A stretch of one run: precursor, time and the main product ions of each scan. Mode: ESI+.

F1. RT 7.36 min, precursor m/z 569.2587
mz = [107.0120, 117.0877, 148.1220, 175.1435, 194.9424, 197.1689, 206.9079, 252.9016, 277.1491, 283.2555, 293.1408, 339.8806, 347.2212, 369.8665, 406.8840, 415.8529, 422.9977, 426.8398, 455.3354, 455.8877, 456.8230, 472.8354, 478.8089, 478.8568, 502.8054, 545.9587, 561.3600, 569.2595]
intensity = [20, 25, 23, 24, 17, 19, 23, 18, 23, 19, 19, 17, 23, 19, 21, 21, 21, 21, 30, 21, 24, 23, 21, 21, 19, 21, 25, 100]

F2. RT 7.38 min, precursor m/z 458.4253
mz = [104.1105, 116.1079, 123.0936, 138.1330, 155.1848, 156.1378, 157.1446, 163.1180, 174.1503, 177.0000, 184.0779, 260.9434, 278.9046, 280.9791, 284.8857, 314.8663, 319.1894, 323.2091, 325.3178, 326.9696, 327.3188, 354.1606, 361.8195, 394.1511, 395.3611, 440.4103, 456.3042, 458.4303]
intensity = [11, 14, 10, 14, 10, 46, 10, 9, 100, 13, 10, 10, 10, 13, 10, 9, 9, 10, 25, 9, 11, 11, 18, 9, 10, 9, 11, 21]

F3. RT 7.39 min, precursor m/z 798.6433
mz = [164.0114, 183.1960, 184.0750, 459.2422, 460.2588, 503.2294, 525.3476, 531.3172, 591.2802, 592.8347, 617.8100, 626.8358, 640.8044, 655.5689, 662.6914, 681.6841, 688.7273, 709.4432, 735.5261, 736.5028, 736.5461, 737.5347, 741.7781, 768.5643, 794.6205, 795.6158, 796.6354, 798.6334]
intensity = [5, 6, 100, 4, 5, 4, 6, 5, 5, 3, 4, 4, 3, 4, 5, 5, 4, 4, 6, 4, 4, 6, 4, 4, 4, 5, 13, 10]

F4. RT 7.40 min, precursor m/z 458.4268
mz = [98.0958, 105.0875, 114.0888, 116.1142, 138.1330, 156.1403, 157.1421, 161.9585, 174.1508, 175.1540, 193.0382, 193.0852, 193.1626, 232.9727, 254.8804, 267.0060, 267.1263, 295.2025, 324.0612, 325.3210, 337.8803, 339.2279, 361.3730, 370.8776, 373.8462, 397.2906, 415.1876, 458.4280]
intensity = [40, 55, 38, 31, 35, 100, 30, 35, 94, 28, 26, 37, 29, 37, 28, 28, 26, 30, 29, 51, 34, 60, 38, 31, 31, 30, 30, 49]

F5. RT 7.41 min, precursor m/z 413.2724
mz = [141.9601, 146.9809, 152.9591, 177.0000, 217.1073, 222.0943, 271.1716, 277.0630, 310.2690, 311.1166, 313.2052, 318.2017, 318.8694, 319.1965, 321.0588, 331.2242, 332.2334, 337.2070, 339.2169, 344.2350, 352.2270, 352.4137, 370.8878, 372.8848, 388.8961, 392.7817, 400.3190, 413.2714]
intensity = [28, 26, 28, 23, 26, 25, 25, 24, 24, 24, 24, 33, 26, 26, 28, 24, 23, 23, 26, 26, 23, 27, 30, 23, 28, 24, 25, 100]

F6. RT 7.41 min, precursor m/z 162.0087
mz = [105.0733, 106.0691, 107.0758, 115.9792, 120.0850, 120.9414, 121.9239, 122.0954, 123.9518, 131.0683, 133.0764, 133.9852, 134.0970, 135.1044, 137.9623, 142.9816, 145.0762, 146.0822, 148.1140, 152.0743, 152.9561]
intensity = [40, 58, 28, 34, 38, 53, 12, 47, 37, 34, 38, 49, 100, 37, 54, 47, 25, 45, 37, 13, 38]

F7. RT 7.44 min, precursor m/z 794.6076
mz = [146.9839, 162.9630, 184.0752, 185.0837, 322.1616, 340.2917, 353.2922, 421.2722, 456.2702, 477.1555, 513.2164, 517.8390, 564.8170, 592.7862, 596.9120, 605.5463, 606.5421, 606.5751, 607.7551, 611.5388, 620.7419, 686.7284, 698.7602, 709.5185, 735.5269, 736.2760, 768.6305, 794.6098]
intensity = [13, 15, 100, 29, 10, 11, 14, 13, 14, 21, 11, 13, 19, 11, 11, 12, 15, 18, 12, 10, 10, 11, 10, 13, 21, 12, 11, 38]

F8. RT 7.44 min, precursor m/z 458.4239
mz = [98.0969, 147.0775, 156.1368, 157.1396, 174.1494, 193.0464, 198.9755, 214.9554, 219.1029, 247.1148, 259.9926, 279.9892, 303.0674, 306.8557, 319.0009, 325.3178, 333.0410, 359.0576, 360.3787, 364.8847, 387.0972, 399.0810, 401.0820, 416.1330, 417.0936, 419.0931, 433.1228, 434.1172]
intensity = [19, 18, 21, 18, 100, 20, 18, 27, 18, 18, 18, 21, 18, 18, 19, 45, 20, 18, 20, 18, 20, 31, 45, 19, 35, 61, 28, 22]

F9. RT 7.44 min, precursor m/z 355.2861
mz = [126.0009, 133.0925, 144.0831, 162.9376, 173.0611, 195.0609, 202.9365, 222.9047, 239.9932, 243.8688, 244.9702, 251.9183, 258.8835, 259.9220, 267.1634, 267.2207, 269.1697, 271.1782, 276.8974, 285.1765, 288.9308, 293.1783, 299.9160, 303.1862, 312.2796, 321.1907, 332.8908, 341.0741]
intensity = [26, 33, 26, 25, 32, 32, 25, 23, 29, 32, 30, 31, 27, 31, 51, 32, 26, 27, 25, 100, 26, 31, 29, 65, 25, 23, 24, 25]

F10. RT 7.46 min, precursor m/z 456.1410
mz = [98.0974, 116.1077, 156.1411, 174.1504, 191.0662, 229.2333, 264.1357, 312.9376, 317.0509, 325.3121, 329.3816, 330.8484, 359.0500, 368.9026, 399.0822, 400.0865, 401.0822, 402.0929, 415.1136, 415.1917, 417.0906, 418.0955, 419.0945, 420.1067, 423.1574, 433.1262, 434.8556, 435.1199]
intensity = [9, 11, 11, 22, 10, 9, 10, 10, 13, 10, 10, 10, 10, 9, 67, 12, 28, 9, 10, 9, 100, 12, 29, 16, 9, 33, 11, 15]

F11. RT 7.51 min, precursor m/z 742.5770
mz = [124.0382, 184.0158, 184.0758, 185.0783, 194.9980, 219.1501, 269.0685, 341.2542, 352.2120, 357.2497, 385.1863, 413.2691, 434.3121, 491.8167, 528.9848, 538.5253, 559.5132, 568.7780, 596.8731, 601.5303, 615.1910, 616.2429, 636.7654, 637.7652, 658.7422, 683.5119, 684.5041, 742.5798]
intensity = [8, 9, 100, 8, 9, 8, 11, 8, 8, 8, 9, 9, 9, 9, 8, 10, 8, 10, 8, 8, 12, 10, 10, 10, 12, 12, 9, 26]

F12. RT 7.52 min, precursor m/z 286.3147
mz = [139.0092, 173.9288, 192.9442, 196.8896, 198.9166, 200.9286, 201.0838, 216.9665, 218.9439, 221.9252, 222.9196, 224.9059, 226.9100, 228.9291, 232.8512, 234.9394, 252.9523, 258.9347, 259.0981, 268.1584, 269.9277, 272.9508, 278.9511, 284.2981]
intensity = [45, 54, 50, 57, 41, 30, 20, 46, 57, 46, 50, 46, 100, 45, 36, 58, 50, 32, 29, 51, 53, 46, 64, 51]

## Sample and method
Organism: Homo sapiens
MS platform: maXis
Study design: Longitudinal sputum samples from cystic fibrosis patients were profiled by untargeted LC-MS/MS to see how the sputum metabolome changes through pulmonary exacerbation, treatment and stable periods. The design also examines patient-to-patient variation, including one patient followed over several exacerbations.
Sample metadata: method: Bruker maXis qTOF, positive mode, LC-MS/MS; clinical group: cystic fibrosis; extract: ethyl acetate then methanol; material: sputum
Study: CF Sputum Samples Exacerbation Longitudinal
